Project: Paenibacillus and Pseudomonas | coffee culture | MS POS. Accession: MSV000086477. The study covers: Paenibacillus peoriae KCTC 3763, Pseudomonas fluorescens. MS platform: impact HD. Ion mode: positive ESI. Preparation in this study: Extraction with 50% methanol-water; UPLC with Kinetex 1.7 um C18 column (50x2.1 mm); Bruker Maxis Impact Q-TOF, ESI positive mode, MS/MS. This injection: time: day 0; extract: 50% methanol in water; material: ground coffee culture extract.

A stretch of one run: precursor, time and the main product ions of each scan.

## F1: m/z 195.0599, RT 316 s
83.012 6
110.029 25
123.003 14
138.030 100
139.033 7
195.060 29

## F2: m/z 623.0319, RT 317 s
195.059 12
289.922 6
331.939 9
351.946 7
373.953 4
393.962 15
395.954 4
413.969 11
415.961 12
455.979 16
457.979 5
475.987 16
477.984 33
540.002 82
541.011 12
558.014 26
559.018 5
623.032 100

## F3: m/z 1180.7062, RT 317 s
182.093 2
195.058 2
295.187 1
320.245 1
367.264 1
408.161 1
461.200 2
477.303 1
478.301 3
553.296 1
576.373 2
577.372 2
578.385 2
647.431 2
649.415 1
758.456 2
1178.660 2
1180.708 100

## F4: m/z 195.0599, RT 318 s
83.012 7
108.998 4
110.029 24
123.003 14
138.030 100
139.033 6
195.060 29

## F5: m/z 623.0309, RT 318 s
195.060 13
331.939 10
351.952 6
353.941 4
373.951 4
393.959 14
413.966 8
415.966 8
455.978 11
457.978 4
461.198 5
475.991 12
477.985 27
478.985 4
540.004 78
541.008 12
558.015 26
623.032 100

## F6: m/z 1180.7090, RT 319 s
184.044 2
195.060 6
437.190 2
477.302 2
671.413 2
762.517 3
1177.710 2
1178.688 3
1180.704 100

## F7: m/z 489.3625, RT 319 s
195.060 21
210.085 100
211.088 12
299.185 4
302.228 7
489.363 12

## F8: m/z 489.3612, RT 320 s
195.061 10
210.084 100
211.089 11
302.231 7
487.343 11
489.361 15

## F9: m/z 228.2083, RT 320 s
88.029 12
102.047 14
116.067 3
124.046 3
130.083 3
144.102 6
186.062 3
215.071 3
226.100 3
228.209 100

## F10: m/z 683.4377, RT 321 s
195.059 3
437.197 1
438.206 1
683.437 100

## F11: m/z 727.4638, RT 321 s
184.044 1
195.061 3
216.043 1
273.142 1
337.091 1
399.166 1
437.195 1
639.426 1
705.432 1
724.514 1
725.288 1
725.491 1
727.465 100

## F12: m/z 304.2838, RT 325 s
91.008 67
212.212 100
213.216 11
228.208 4
304.285 66

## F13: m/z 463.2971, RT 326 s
111.003 1
126.998 2
134.967 3
140.030 2
170.092 2
183.036 5
188.036 1
195.059 2
199.065 2
270.061 1
337.148 2
377.194 1
435.352 1
461.198 3
461.296 1
461.335 1
463.297 100

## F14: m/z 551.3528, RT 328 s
111.001 1
127.001 1
128.915 1
134.963 1
184.042 2
195.061 12
237.013 1
255.042 1
269.095 1
275.092 1
363.166 3
419.230 1
437.197 1
463.217 2
464.215 1
465.237 1
549.319 2
551.353 100

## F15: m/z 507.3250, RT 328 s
126.998 2
155.031 1
194.089 1
195.060 15
196.064 2
215.064 1
224.104 3
243.100 1
337.192 1
343.209 1
381.176 2
421.202 2
504.255 1
504.346 1
505.220 1
505.302 2
505.330 2
507.325 100

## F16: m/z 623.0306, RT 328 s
195.059 9
289.926 7
331.937 5
351.950 8
373.956 3
393.960 15
413.964 11
415.964 10
455.978 10
456.980 4
457.976 4
475.988 15
477.984 26
478.985 4
540.003 74
541.004 7
558.015 23
623.031 100

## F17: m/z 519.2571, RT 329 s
184.047 3
195.061 2
319.219 1
320.245 1
437.197 5
438.202 2
463.218 1
475.215 1
517.253 1
517.367 21
519.257 100

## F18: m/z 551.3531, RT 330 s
95.040 2
104.065 1
126.998 1
134.966 2
151.040 1
163.006 2
184.046 3
195.060 12
197.066 1
199.063 2
307.089 1
363.158 2
419.224 1
463.207 2
464.217 1
549.300 2
549.367 2
551.354 100

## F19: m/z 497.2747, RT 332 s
104.949 2
133.987 1
134.964 2
156.952 1
184.046 2
186.969 2
195.057 4
196.062 2
337.091 1
385.137 1
441.208 25
442.217 9
443.216 1
494.317 3
495.297 2
497.275 100

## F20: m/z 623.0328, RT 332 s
195.059 13
331.939 8
351.944 6
373.953 4
393.959 12
413.965 11
415.966 13
455.982 15
457.979 5
475.987 14
477.983 33
540.004 80
541.000 7
558.016 29
623.033 100

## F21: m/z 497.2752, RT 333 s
104.949 1
166.032 1
184.046 2
186.967 1
195.058 6
202.071 1
309.108 3
363.160 2
386.151 2
441.211 34
442.218 10
494.316 4
495.311 2
497.275 100

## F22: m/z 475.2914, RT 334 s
251.026 85
252.028 11
307.093 100
308.100 13
363.160 79
364.165 24
419.224 9
473.337 10

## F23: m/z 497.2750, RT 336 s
181.054 4
184.046 13
195.060 24
434.295 4
437.191 5
441.208 35
442.216 6
494.300 4
495.178 4
495.245 4
497.274 100

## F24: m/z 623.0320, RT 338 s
195.061 9
309.936 5
351.949 8
353.943 4
393.960 18
411.969 4
413.969 8
415.966 13
455.979 11
475.986 18
477.981 34
540.003 86
541.005 9
558.011 25
619.435 10
620.441 18
621.448 6
623.033 100

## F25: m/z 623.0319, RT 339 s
195.059 11
290.909 6
331.943 9
353.943 5
393.962 19
413.966 15
415.960 12
455.978 16
475.989 20
477.983 37
478.990 6
540.004 84
541.006 14
558.013 25
619.437 40
620.444 47
621.444 11
623.033 100

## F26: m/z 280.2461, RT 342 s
80.985 37
83.038 41
91.009 52
93.024 41
95.040 55
105.027 100
109.059 39
119.043 83
135.080 45
147.083 49
161.105 44
191.059 72
263.220 47

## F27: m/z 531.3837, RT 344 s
163.007 4
195.061 18
307.102 4
363.173 5
419.238 3
447.262 4
529.257 3
531.384 100

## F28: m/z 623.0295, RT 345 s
195.059 14
289.927 7
351.946 6
353.942 6
391.966 6
393.963 11
413.969 12
415.963 10
455.983 10
475.986 14
477.983 30
478.984 5
540.004 78
541.005 7
558.013 33
619.444 7
620.446 6
623.033 100

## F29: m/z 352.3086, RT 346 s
72.030 40
81.021 6
90.045 23
95.040 11
104.949 100
109.060 6
120.948 5
123.077 13
133.071 5
149.019 5
163.005 7
186.966 32
195.058 15
268.979 6
307.246 88
308.249 16
350.275 5
352.308 37

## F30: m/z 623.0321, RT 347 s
195.059 14
289.925 6
331.937 7
351.945 6
393.961 14
413.971 7
415.964 19
455.982 14
457.972 5
475.987 13
477.984 24
540.003 70
541.003 8
558.013 20
619.434 5
620.441 6
621.446 6
623.032 100

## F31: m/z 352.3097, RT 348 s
72.031 14
81.021 10
90.045 31
93.024 9
95.041 16
104.949 100
107.922 5
109.057 6
119.046 11
133.070 6
138.030 5
163.010 6
186.967 36
195.060 14
268.975 5
307.246 54
308.261 7
352.306 23

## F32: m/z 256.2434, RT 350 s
81.021 3
88.027 6
98.052 2
102.047 15
104.948 5
116.066 2
130.085 4
144.106 2
158.120 2
172.140 2
186.158 2
256.243 100

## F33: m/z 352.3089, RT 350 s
69.018 5
72.029 13
95.040 7
104.950 100
107.042 5
107.923 5
186.966 44
195.060 14
307.246 33
308.250 4
309.249 4
352.310 15

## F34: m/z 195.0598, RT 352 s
83.012 6
108.998 4
110.029 23
123.003 14
138.029 100
139.032 6
195.060 29

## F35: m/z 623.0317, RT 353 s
195.059 9
331.939 8
391.963 5
393.961 16
411.970 4
413.967 15
415.967 7
455.979 12
457.979 5
475.984 14
477.986 34
540.003 88
541.011 7
558.011 24
559.017 4
623.031 100

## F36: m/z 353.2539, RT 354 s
81.020 5
104.949 100
105.024 4
122.967 5
134.964 5
138.030 4
186.966 39
187.969 5
194.051 5
195.058 17
268.980 6
307.244 13
308.247 6

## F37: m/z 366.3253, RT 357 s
95.040 14
99.000 6
109.058 17
119.045 4
120.949 8
134.965 5
163.008 5
307.247 100
308.251 27
309.257 4
366.324 11

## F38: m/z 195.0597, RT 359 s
83.012 5
110.029 24
123.003 14
138.029 100
139.032 6
195.060 27

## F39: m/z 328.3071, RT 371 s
72.030 10
73.034 5
80.898 5
90.045 11
91.009 6
104.948 8
163.004 4
182.866 4
184.860 40
283.246 100
284.250 19
285.255 5
310.296 8
328.302 6

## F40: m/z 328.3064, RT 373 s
72.029 12
90.045 13
104.949 9
184.860 26
185.859 4
283.246 100
284.248 26
285.250 5
310.293 10
328.308 7

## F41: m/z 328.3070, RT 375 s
72.030 6
85.053 5
90.046 8
104.951 7
134.961 5
162.969 8
184.860 44
185.860 6
283.245 100
284.251 22
310.295 5
328.308 7

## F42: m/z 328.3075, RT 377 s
72.029 13
90.045 13
104.948 5
152.037 6
162.962 10
184.862 19
185.858 6
283.247 100
284.247 10
285.281 5
310.295 6
328.306 22

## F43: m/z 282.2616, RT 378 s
88.029 94
95.040 56
120.946 100

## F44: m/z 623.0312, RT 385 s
184.860 5
195.058 9
289.926 8
332.919 6
353.947 10
393.959 20
413.969 18
415.967 13
455.981 14
475.988 29
477.985 48
540.001 91
541.002 16
558.016 43
559.026 6
580.434 68
581.442 18
623.031 100

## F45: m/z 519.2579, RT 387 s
128.916 4
184.860 16
195.058 6
237.016 3
266.873 3
517.272 2
517.375 3
519.259 100

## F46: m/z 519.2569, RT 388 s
104.949 2
184.859 17
186.963 7
195.059 9
200.832 3
519.257 100

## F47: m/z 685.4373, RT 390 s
178.998 4
184.857 10
195.060 10
228.960 3
284.802 5
519.260 10
685.437 100

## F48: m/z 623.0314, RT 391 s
184.861 22
195.059 14
331.938 12
354.928 7
373.957 8
393.960 15
413.969 17
415.964 12
416.949 5
455.974 11
475.985 8
477.983 33
478.980 6
540.002 90
541.003 10
558.021 30
580.446 6
623.031 100

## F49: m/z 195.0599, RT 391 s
83.012 5
108.997 4
110.029 23
123.003 12
138.029 100
139.033 6
195.060 25

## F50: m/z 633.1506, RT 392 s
182.862 3
184.860 7
195.062 9
223.039 5
225.037 4
329.229 5
346.778 7
357.058 4
358.053 4
361.019 3
493.371 26
494.387 7
594.990 3
631.394 5
631.494 3
633.152 100

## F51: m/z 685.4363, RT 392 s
134.968 3
160.983 3
184.859 4
195.059 4
519.255 8
520.260 7
683.444 2
685.439 100

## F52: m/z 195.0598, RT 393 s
83.012 6
110.029 24
123.003 15
138.030 100
139.033 6
195.060 28

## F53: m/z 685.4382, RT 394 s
184.860 2
195.061 4
221.090 1
269.849 2
284.801 1
519.260 8
520.261 3
683.404 2
683.447 3
685.437 100

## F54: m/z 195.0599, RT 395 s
83.012 5
110.029 22
123.003 12
138.030 100
139.032 5
195.060 28

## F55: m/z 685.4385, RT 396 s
134.966 2
160.005 2
184.860 3
195.065 2
266.880 1
346.779 1
519.251 8
520.257 3
682.486 2
685.438 100

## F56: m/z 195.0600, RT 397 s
83.012 6
110.029 23
123.003 14
138.030 100
139.033 6
195.060 25

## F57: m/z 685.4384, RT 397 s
184.860 3
195.058 4
346.775 2
370.780 1
519.254 7
520.258 3
683.374 3
685.439 100

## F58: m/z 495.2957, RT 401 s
123.002 5
156.952 4
184.861 8
185.862 5
195.059 12
253.085 4
329.227 5
413.254 10
415.272 3
441.215 7
493.206 4
493.374 14
495.296 100

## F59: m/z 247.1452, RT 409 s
80.899 7
104.950 6
124.047 100
125.054 8
148.054 19
162.062 5
165.084 15
184.858 16

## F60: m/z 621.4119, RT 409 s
184.860 27
195.059 10
206.943 9
284.799 13
333.939 13
346.777 11
353.931 11
393.962 24
395.958 11
415.964 14
455.980 22
475.985 19
477.983 39
540.005 100
541.005 13
558.018 35
619.435 14
621.413 52

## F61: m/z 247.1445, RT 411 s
107.019 6
124.047 100
125.052 8
148.051 38
149.057 5
165.085 6
184.859 30

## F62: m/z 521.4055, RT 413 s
184.860 12
519.258 100
521.404 94

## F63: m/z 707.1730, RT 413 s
184.858 6
195.062 4
266.868 5
346.803 3
495.265 11
521.398 7
522.406 9
523.439 4
543.390 5
551.327 13
607.392 9
663.457 12
664.464 3
704.499 4
705.356 3
705.498 3
707.172 100

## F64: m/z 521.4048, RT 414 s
184.859 9
519.258 74
521.404 100

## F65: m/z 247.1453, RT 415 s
83.012 5
104.948 6
107.017 11
124.048 100
125.049 9
148.051 30
165.080 7
184.859 13
185.862 6
203.060 6

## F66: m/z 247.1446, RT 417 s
64.922 6
83.010 5
104.949 9
107.019 16
124.048 100
125.052 10
148.053 27
149.051 6
160.041 5
162.872 5
165.081 12
184.861 19
185.863 5

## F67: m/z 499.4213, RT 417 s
160.043 100
161.046 11
177.071 4
184.859 11

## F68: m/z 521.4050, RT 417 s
184.861 9
519.257 100
521.404 15

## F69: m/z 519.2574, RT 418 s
120.948 3
134.964 2
160.984 3
175.000 2
184.858 9
237.014 2
262.846 3
267.093 1
275.052 2
337.985 2
369.178 2
399.052 3
516.450 3
517.295 1
517.367 2
517.411 1
519.256 100

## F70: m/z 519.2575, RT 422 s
104.948 3
106.925 1
134.965 2
184.861 11
186.968 2
399.065 2
517.373 3
519.259 100

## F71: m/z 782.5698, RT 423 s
146.946 100
184.044 85
184.859 21
446.708 10
575.501 17
576.510 10
577.518 25
578.527 10
597.485 33
598.482 31
599.500 49
600.505 12
721.480 36
722.482 21
723.493 49
724.496 21
780.552 49
782.569 79

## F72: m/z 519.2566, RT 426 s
104.947 2
120.946 2
176.985 1
184.860 10
215.051 1
295.135 1
399.067 1
517.456 2
519.257 100

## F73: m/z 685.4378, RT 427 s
160.988 1
182.867 1
184.859 2
266.875 1
348.879 1
519.255 5
520.260 1
636.512 1
683.430 1
685.438 100

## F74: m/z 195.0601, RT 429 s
83.012 5
110.029 26
123.003 13
138.030 100
139.032 6
195.060 28
